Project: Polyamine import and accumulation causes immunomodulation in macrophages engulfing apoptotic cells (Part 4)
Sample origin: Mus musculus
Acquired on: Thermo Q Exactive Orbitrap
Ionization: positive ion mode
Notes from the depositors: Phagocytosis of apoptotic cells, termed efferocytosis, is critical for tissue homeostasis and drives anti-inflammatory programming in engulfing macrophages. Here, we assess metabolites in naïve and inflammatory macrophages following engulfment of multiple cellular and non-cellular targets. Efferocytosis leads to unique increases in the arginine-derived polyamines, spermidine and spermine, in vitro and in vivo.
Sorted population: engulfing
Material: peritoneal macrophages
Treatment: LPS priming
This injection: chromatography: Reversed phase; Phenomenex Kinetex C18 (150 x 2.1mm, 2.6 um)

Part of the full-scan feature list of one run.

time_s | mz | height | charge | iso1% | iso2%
75 | 344.013 | 5.1e5 | 1 | 11 | -
75 | 98.061 | 2.2e5 | - | - | -
75 | 143.070 | 1.2e5 | - | - | -
75 | 140.082 | 9.6e4 | - | - | -
75 | 126.990 | 9.1e4 | - | - | -
75 | 708.036 | 6.7e4 | - | - | -
75 | 129.055 | 6.0e4 | - | - | -
75 | 159.965 | 4.8e4 | - | - | -
75 | 176.055 | 4.4e4 | - | - | -
75 | 158.972 | 4.3e4 | - | - | -
75 | 159.102 | 4.2e4 | - | - | -
75 | 145.061 | 1.1e5 | - | - | -
75 | 317.055 | 7.7e4 | - | - | -
75 | 84.081 | 3.9e5 | - | - | -
75 | 99.014 | 9.2e4 | - | - | -
75 | 173.117 | 4.9e4 | - | - | -
75 | 339.010 | 4.5e4 | - | - | -
75 | 123.092 | 4.2e4 | - | - | -
76 | 111.056 | 3.3e5 | - | - | -
76 | 103.087 | 8.0e4 | - | - | -
76 | 140.071 | 7.4e4 | - | - | -
76 | 69.071 | 5.9e4 | - | - | -
76 | 139.098 | 4.3e4 | - | - | -
76 | 81.045 | 3.8e4 | - | - | -
76 | 143.034 | 3.8e4 | - | - | -
76 | 132.066 | 5.6e5 | - | - | -
76 | 349.017 | 4.0e5 | - | - | -
76 | 348.013 | 1.9e5 | - | - | -
76 | 104.035 | 8.2e4 | - | - | -
76 | 183.138 | 6.1e4 | - | - | -
76 | 128.046 | 5.0e4 | - | - | -
76 | 143.959 | 4.6e4 | - | - | -
76 | 104.046 | 4.2e4 | - | - | -
76 | 124.076 | 3.9e4 | - | - | -
76 | 82.538 | 3.1e5 | - | - | -
76 | 155.013 | 1.2e5 | - | - | -
76 | 148.018 | 1.2e5 | - | - | -
76 | 470.987 | 6.6e4 | - | - | -
76 | 104.524 | 4.1e4 | - | - | -
77 | 336.017 | 7.0e4 | - | - | -
77 | 358.995 | 6.2e4 | - | - | -
77 | 332.048 | 5.1e4 | - | - | -
77 | 83.038 | 4.5e4 | - | - | -
77 | 83.536 | 4.0e4 | - | - | -
77 | 111.541 | 2.8e5 | - | - | -
77 | 335.018 | 7.8e4 | - | - | -
77 | 97.029 | 6.6e4 | - | - | -
77 | 83.086 | 5.2e4 | - | - | -
77 | 691.010 | 4.8e4 | - | - | -
77 | 201.972 | 4.0e4 | - | - | -
77 | 137.082 | 3.8e4 | - | - | -
77 | 121.065 | 8.9e4 | - | - | -
77 | 186.112 | 4.8e4 | - | - | -
77 | 201.018 | 4.6e4 | - | - | -
78 | 122.019 | 1.3e5 | - | - | -
78 | 113.036 | 6.6e4 | - | - | -
78 | 157.028 | 4.3e4 | - | - | -
78 | 83.058 | 1.9e5 | - | - | -
78 | 97.040 | 1.2e5 | - | - | -
78 | 111.538 | 5.4e4 | - | - | -
78 | 139.050 | 4.6e4 | - | - | -
79 | 126.103 | 1.6e5 | - | - | -
79 | 100.051 | 1.5e5 | - | - | -
79 | 353.026 | 9.1e4 | - | - | -
79 | 195.138 | 5.4e4 | - | - | -
79 | 134.045 | 4.0e4 | - | - | -
79 | 131.082 | 2.4e5 | - | - | -
79 | 127.075 | 1.6e5 | - | - | -
79 | 90.056 | 8.4e5 | - | - | -
79 | 99.045 | 2.2e5 | - | - | -
79 | 93.055 | 1.6e5 | - | - | -
79 | 164.070 | 5.6e4 | - | - | -
79 | 160.116 | 4.7e4 | - | - | -
79 | 136.087 | 4.2e4 | - | - | -
80 | 91.028 | 4.9e5 | - | - | -
80 | 145.035 | 4.0e5 | - | - | -
80 | 354.040 | 3.7e5 | - | - | -
80 | 160.060 | 3.6e5 | - | - | -
80 | 148.977 | 2.9e5 | - | - | -
80 | 158.003 | 2.7e5 | - | - | -
80 | 166.026 | 2.4e5 | - | - | -
80 | 337.061 | 1.8e5 | - | - | -
80 | 129.066 | 1.6e5 | - | - | -
80 | 112.040 | 1.5e5 | - | - | -
80 | 155.974 | 7.0e4 | - | - | -
80 | 152.071 | 5.7e4 | - | - | -
80 | 126.077 | 5.5e4 | - | - | -
80 | 187.096 | 5.3e4 | - | - | -
80 | 113.096 | 5.2e4 | - | - | -
80 | 196.993 | 4.2e4 | - | - | -
80 | 372.022 | 9.5e4 | - | - | -
80 | 101.035 | 9.4e4 | - | - | -
80 | 199.169 | 8.4e4 | - | - | -
80 | 138.066 | 8.1e4 | - | - | -
80 | 108.537 | 7.7e4 | - | - | -
80 | 369.024 | 7.0e4 | - | - | -
80 | 111.044 | 5.5e4 | - | - | -
80 | 94.006 | 5.0e4 | - | - | -
80 | 114.022 | 4.7e4 | - | - | -
80 | 109.516 | 4.5e4 | - | - | -
80 | 85.060 | 4.0e4 | - | - | -
80 | 124.076 | 3.3e4 | - | - | -
80 | 79.019 | 1.2e6 | - | - | -
80 | 88.024 | 1.1e6 | - | - | -
80 | 235.092 | 3.9e5 | - | - | -
80 | 100.033 | 3.7e5 | - | - | -
80 | 73.066 | 7.3e4 | - | - | -
80 | 370.023 | 7.3e4 | - | - | -
80 | 159.963 | 5.8e4 | - | - | -
80 | 219.174 | 4.2e4 | - | - | -
81 | 113.035 | 5.9e4 | - | - | -
81 | 660.080 | 5.2e4 | - | - | -
81 | 86.024 | 5.0e4 | - | - | -
81 | 104.046 | 4.7e4 | - | - | -
81 | 141.054 | 4.4e4 | - | - | -
81 | 88.525 | 5.3e4 | - | - | -
81 | 189.087 | 2.6e5 | - | - | -
81 | 95.044 | 8.1e4 | - | - | -
81 | 128.019 | 7.0e4 | - | - | -
81 | 175.533 | 6.2e4 | - | - | -
81 | 73.274 | 5.8e4 | - | - | -
81 | 123.117 | 5.7e4 | - | - | -
81 | 159.149 | 5.0e4 | - | - | -
81 | 153.127 | 4.6e4 | - | - | -
81 | 191.001 | 4.5e4 | - | - | -
81 | 192.979 | 4.5e4 | - | - | -
81 | 121.034 | 4.3e4 | - | - | -
81 | 303.883 | 4.2e4 | - | - | -
81 | 147.990 | 4.2e4 | - | - | -
81 | 676.045 | 4.1e4 | - | - | -
82 | 176.972 | 4.8e5 | - | - | -
82 | 331.044 | 4.5e5 | - | - | -
82 | 186.539 | 3.7e5 | - | - | -
82 | 638.099 | 1.8e5 | 1 | 29 | -
82 | 120.024 | 1.7e5 | - | - | -
82 | 150.014 | 1.7e5 | - | - | -
82 | 351.012 | 1.5e5 | - | - | -
82 | 104.529 | 1.5e5 | - | - | -
82 | 99.014 | 1.4e5 | - | - | -
82 | 95.524 | 1.3e5 | - | - | -
82 | 247.092 | 1.2e5 | - | - | -
82 | 186.131 | 5.8e4 | - | - | -
82 | 158.981 | 5.1e4 | - | - | -
82 | 141.051 | 4.8e4 | - | - | -
82 | 158.972 | 4.7e4 | - | - | -
82 | 157.028 | 4.2e4 | - | - | -
82 | 165.091 | 3.5e4 | - | - | -
82 | 355.024 | 2.1e5 | - | - | -
82 | 293.083 | 1.6e5 | - | - | -
82 | 378.040 | 1.3e5 | - | - | -
82 | 91.025 | 9.3e4 | - | - | -
82 | 113.036 | 6.8e4 | - | - | -
82 | 115.039 | 6.7e4 | - | - | -
82 | 134.045 | 4.4e4 | - | - | -
82 | 132.004 | 6.6e4 | - | - | -
82 | 100.059 | 5.6e4 | - | - | -
82 | 159.076 | 5.4e4 | - | - | -
82 | 112.029 | 4.6e4 | - | - | -
82 | 120.045 | 3.5e4 | - | - | -
83 | 104.054 | 3.4e4 | - | - | -
83 | 217.154 | 6.0e4 | - | - | -
84 | 373.016 | 4.2e4 | - | - | -
84 | 81.521 | 1.1e6 | - | - | -
84 | 175.031 | 4.3e5 | - | - | -
84 | 130.966 | 1.9e5 | - | - | -
84 | 127.050 | 1.5e5 | - | - | -
84 | 139.963 | 5.1e4 | - | - | -
85 | 337.014 | 6.0e5 | - | - | -
85 | 110.522 | 2.8e5 | - | - | -
85 | 174.012 | 1.4e5 | - | - | -
85 | 114.027 | 6.3e4 | - | - | -
85 | 131.930 | 5.6e4 | - | - | -
85 | 197.117 | 5.2e4 | - | - | -
85 | 131.534 | 5.0e4 | - | - | -
85 | 199.029 | 4.7e4 | - | - | -
85 | 176.055 | 4.5e4 | - | - | -
85 | 102.971 | 1.7e5 | - | - | -
85 | 120.981 | 1.2e5 | - | - | -
85 | 486.959 | 5.6e4 | - | - | -
85 | 186.112 | 5.5e4 | - | - | -
85 | 111.044 | 5.3e4 | - | - | -
85 | 159.065 | 4.5e4 | - | - | -
85 | 83.536 | 4.4e4 | - | - | -
85 | 157.974 | 3.5e4 | - | - | -
86 | 92.523 | 1.7e5 | - | - | -
86 | 107.529 | 9.4e4 | - | - | -
86 | 136.087 | 4.5e4 | - | - | -
86 | 83.038 | 4.0e4 | - | - | -
86 | 81.521 | 1.1e6 | - | - | -
86 | 177.007 | 3.4e5 | - | - | -
86 | 104.031 | 2.4e5 | - | - | -
86 | 94.546 | 5.5e4 | - | - | -
86 | 355.042 | 4.7e4 | - | - | -
86 | 110.519 | 4.2e4 | - | - | -
87 | 166.086 | 7.6e5 | - | - | -
87 | 120.081 | 3.5e5 | - | - | -
87 | 151.035 | 2.2e5 | - | - | -
87 | 120.024 | 1.6e5 | - | - | -
87 | 170.985 | 8.0e4 | - | - | -
87 | 130.509 | 6.1e4 | - | - | -
87 | 153.055 | 5.3e4 | - | - | -
87 | 138.995 | 5.2e4 | - | - | -
87 | 345.986 | 4.4e4 | - | - | -
87 | 114.965 | 4.4e4 | - | - | -
87 | 200.995 | 4.3e4 | - | - | -
87 | 209.194 | 3.7e4 | - | - | -
87 | 77.999 | 6.9e4 | - | - | -
87 | 110.522 | 2.0e5 | - | - | -
87 | 124.076 | 4.0e4 | - | - | -
88 | 116.002 | 5.1e5 | - | - | -
88 | 107.031 | 3.3e5 | - | - | -
88 | 99.014 | 1.7e5 | - | - | -
88 | 101.528 | 1.3e5 | - | - | -
88 | 128.046 | 5.5e4 | - | - | -
88 | 191.001 | 4.5e4 | - | - | -
88 | 240.180 | 3.7e4 | - | - | -
88 | 157.028 | 3.7e4 | - | - | -
88 | 96.056 | 3.6e4 | - | - | -
88 | 70.013 | 4.2e5 | - | - | -
88 | 113.024 | 1.0e5 | - | - | -
88 | 102.038 | 6.8e4 | - | - | -
88 | 167.089 | 6.2e4 | - | - | -
88 | 79.520 | 5.2e4 | - | - | -
88 | 76.042 | 4.6e4 | - | - | -
88 | 118.032 | 4.6e4 | - | - | -
88 | 215.983 | 4.4e4 | - | - | -
88 | 196.016 | 4.4e4 | - | - | -
88 | 198.010 | 4.3e4 | - | - | -
88 | 352.045 | 4.1e4 | - | - | -
88 | 201.972 | 3.8e4 | - | - | -
88 | 253.010 | 6.4e4 | - | - | -
88 | 130.098 | 4.1e4 | - | - | -
88 | 339.010 | 3.7e4 | - | - | -
89 | 213.184 | 5.9e4 | - | - | -
89 | 211.169 | 5.2e4 | - | - | -
89 | 159.101 | 4.5e4 | - | - | -
89 | 110.522 | 2.1e5 | - | - | -
89 | 121.101 | 4.1e4 | - | - | -
89 | 271.226 | 3.9e4 | - | - | -
89 | 373.015 | 3.7e4 | - | - | -
90 | 112.029 | 4.0e4 | - | - | -
90 | 173.081 | 4.4e4 | - | - | -
90 | 101.097 | 4.1e4 | - | - | -
90 | 139.123 | 3.7e4 | - | - | -
91 | 111.044 | 5.9e4 | - | - | -
91 | 224.987 | 4.4e4 | - | - | -
91 | 186.018 | 4.1e4 | - | - | -
91 | 102.038 | 7.3e4 | - | - | -
91 | 193.973 | 6.8e4 | - | - | -
91 | 91.524 | 5.4e4 | - | - | -
91 | 104.054 | 4.2e4 | - | - | -
91 | 219.174 | 3.8e4 | - | - | -
91 | 434.990 | 3.0e4 | - | - | -
91 | 89.035 | 9.2e4 | - | - | -
91 | 180.044 | 4.9e4 | - | - | -
91 | 74.099 | 4.7e4 | - | - | -
91 | 71.061 | 4.5e4 | - | - | -
91 | 198.010 | 4.2e4 | - | - | -
91 | 100.087 | 3.2e4 | - | - | -
92 | 100.059 | 4.3e4 | - | - | -
92 | 213.112 | 4.2e4 | - | - | -
93 | 81.521 | 1.2e6 | - | - | -
93 | 190.979 | 4.4e4 | - | - | -
93 | 200.995 | 3.8e4 | - | - | -
93 | 110.522 | 2.4e5 | - | - | -
93 | 112.520 | 6.1e4 | - | - | -
93 | 227.164 | 4.7e4 | - | - | -
93 | 339.010 | 4.3e4 | - | - | -
93 | 192.979 | 3.9e4 | - | - | -
93 | 209.194 | 3.7e4 | - | - | -
93 | 94.006 | 3.9e4 | - | - | -
94 | 127.544 | 5.3e4 | - | - | -
94 | 129.054 | 5.0e4 | - | - | -
94 | 184.075 | 3.3e4 | - | - | -
94 | 110.522 | 1.9e5 | - | - | -
94 | 197.117 | 4.8e4 | - | - | -
94 | 159.962 | 3.9e4 | - | - | -
94 | 112.520 | 8.7e4 | - | - | -
95 | 178.086 | 4.3e4 | - | - | -
95 | 354.284 | 3.5e4 | - | - | -
95 | 359.043 | 4.7e4 | - | - | -
95 | 74.024 | 4.2e4 | - | - | -
96 | 90.977 | 7.3e4 | - | - | -
96 | 196.993 | 5.1e4 | - | - | -
96 | 159.964 | 4.1e4 | - | - | -
96 | 81.045 | 3.2e4 | - | - | -
96 | 115.039 | 6.0e4 | - | - | -
96 | 156.065 | 4.3e4 | - | - | -
96 | 112.029 | 4.1e4 | - | - | -
96 | 293.075 | 3.9e4 | - | - | -
97 | 373.015 | 4.0e4 | - | - | -
97 | 393.001 | 9.0e4 | - | - | -
97 | 85.051 | 5.5e4 | - | - | -
97 | 96.056 | 4.5e4 | - | - | -
97 | 127.544 | 3.8e4 | - | - | -
97 | 173.081 | 3.3e4 | - | - | -
98 | 224.128 | 7.1e5 | 1 | 10 | -
98 | 371.019 | 6.4e5 | - | - | -
98 | 113.035 | 5.6e4 | - | - | -
99 | 388.046 | 6.6e4 | - | - | -
99 | 167.977 | 4.3e4 | - | - | -
99 | 129.054 | 4.8e4 | - | - | -
99 | 143.034 | 4.4e4 | - | - | -
99 | 94.006 | 3.6e4 | - | - | -
100 | 109.516 | 1.4e5 | - | - | -
100 | 76.042 | 4.9e4 | - | - | -
100 | 180.138 | 1.6e5 | - | - | -
100 | 116.972 | 1.4e5 | - | - | -
100 | 145.954 | 7.2e4 | - | - | -
100 | 130.977 | 5.9e4 | - | - | -
100 | 82.066 | 4.9e4 | - | - | -
100 | 139.050 | 4.1e4 | - | - | -
100 | 186.956 | 5.7e5 | - | - | -
100 | 125.071 | 4.4e5 | - | - | -
100 | 112.520 | 1.9e5 | - | - | -
100 | 210.112 | 1.5e5 | - | - | -
100 | 138.103 | 8.1e4 | - | - | -
100 | 194.979 | 5.0e4 | - | - | -
101 | 208.190 | 3.9e5 | - | - | -
101 | 156.138 | 3.7e5 | - | - | -
101 | 75.045 | 3.4e5 | - | - | -
101 | 108.518 | 2.9e5 | - | - | -
101 | 89.072 | 2.3e5 | - | - | -
101 | 161.969 | 2.3e5 | - | - | -
101 | 135.970 | 1.8e5 | - | - | -
101 | 158.972 | 8.3e4 | - | - | -
101 | 253.010 | 7.5e4 | - | - | -
101 | 220.118 | 7.2e4 | - | - | -
101 | 172.985 | 7.1e4 | - | - | -
101 | 139.098 | 6.1e4 | - | - | -
101 | 100.510 | 8.2e5 | - | - | -
101 | 247.166 | 5.1e5 | - | - | -
101 | 133.975 | 3.9e5 | - | - | -
101 | 222.112 | 2.4e5 | - | - | -
101 | 101.509 | 1.2e5 | - | - | -
101 | 206.139 | 1.1e5 | - | - | -
101 | 163.965 | 9.8e4 | - | - | -
101 | 151.096 | 9.7e4 | - | - | -
101 | 391.283 | 9.0e4 | - | - | -
101 | 140.962 | 8.8e4 | - | - | -
101 | 196.154 | 8.4e4 | - | - | -
101 | 119.957 | 7.7e4 | - | - | -
101 | 167.093 | 6.0e4 | - | - | -
101 | 118.968 | 4.9e4 | - | - | -
101 | 159.965 | 4.8e4 | - | - | -
101 | 197.117 | 4.6e4 | - | - | -
101 | 208.133 | 6.1e5 | - | - | -
101 | 235.000 | 3.3e5 | - | - | -
101 | 165.113 | 2.2e5 | - | - | -
101 | 100.014 | 1.4e5 | - | - | -
101 | 148.087 | 9.7e4 | - | - | -
101 | 197.992 | 7.8e4 | - | - | -
101 | 236.956 | 7.7e4 | - | - | -
101 | 174.149 | 6.5e4 | - | - | -
101 | 236.938 | 5.2e4 | - | - | -
102 | 115.964 | 1.6e6 | - | - | -
102 | 178.122 | 1.5e6 | 1 | 10 | -
102 | 199.987 | 1.1e6 | - | - | -
102 | 827.921 | 3.6e5 | - | - | -
102 | 166.097 | 2.7e5 | - | - | -
102 | 112.967 | 2.5e5 | - | - | -
102 | 236.128 | 2.2e5 | - | - | -
102 | 230.139 | 2.2e5 | - | - | -
102 | 122.097 | 1.7e5 | - | - | -
102 | 276.026 | 1.6e5 | - | - | -
102 | 142.991 | 1.4e5 | - | - | -
102 | 175.012 | 1.4e5 | - | - | -
102 | 252.972 | 1.3e5 | - | - | -
102 | 182.962 | 6.9e4 | - | - | -
102 | 150.102 | 6.6e4 | - | - | -
102 | 178.949 | 6.0e4 | - | - | -
102 | 190.993 | 5.8e4 | - | - | -
102 | 79.000 | 4.7e4 | - | - | -
102 | 195.122 | 1.2e6 | - | - | -
102 | 240.180 | 7.2e5 | - | - | -
102 | 247.128 | 7.1e5 | - | - | -
102 | 98.014 | 4.9e5 | - | - | -
102 | 200.972 | 4.4e5 | - | - | -
102 | 217.104 | 2.9e5 | - | - | -
102 | 100.113 | 2.3e5 | - | - | -
102 | 143.959 | 1.8e5 | - | - | -
102 | 232.980 | 1.1e5 | - | - | -
102 | 203.139 | 8.5e4 | - | - | -
102 | 108.081 | 6.8e4 | - | - | -
102 | 163.098 | 6.6e4 | - | - | -
102 | 138.480 | 5.6e4 | - | - | -
102 | 81.521 | 8.7e5 | - | - | -
102 | 117.960 | 6.3e5 | - | - | -
102 | 112.520 | 3.7e5 | - | - | -
102 | 261.144 | 3.6e5 | - | - | -
102 | 140.996 | 3.6e5 | - | - | -
102 | 126.972 | 2.6e5 | - | - | -
102 | 340.464 | 2.0e5 | 3 | 44 | -
102 | 326.207 | 1.2e5 | - | - | -
102 | 125.964 | 9.5e4 | - | - | -
102 | 162.102 | 8.0e4 | - | - | -
102 | 125.972 | 7.7e4 | - | - | -
102 | 354.011 | 7.0e4 | - | - | -
102 | 136.062 | 6.8e4 | - | - | -
102 | 101.012 | 5.6e4 | - | - | -
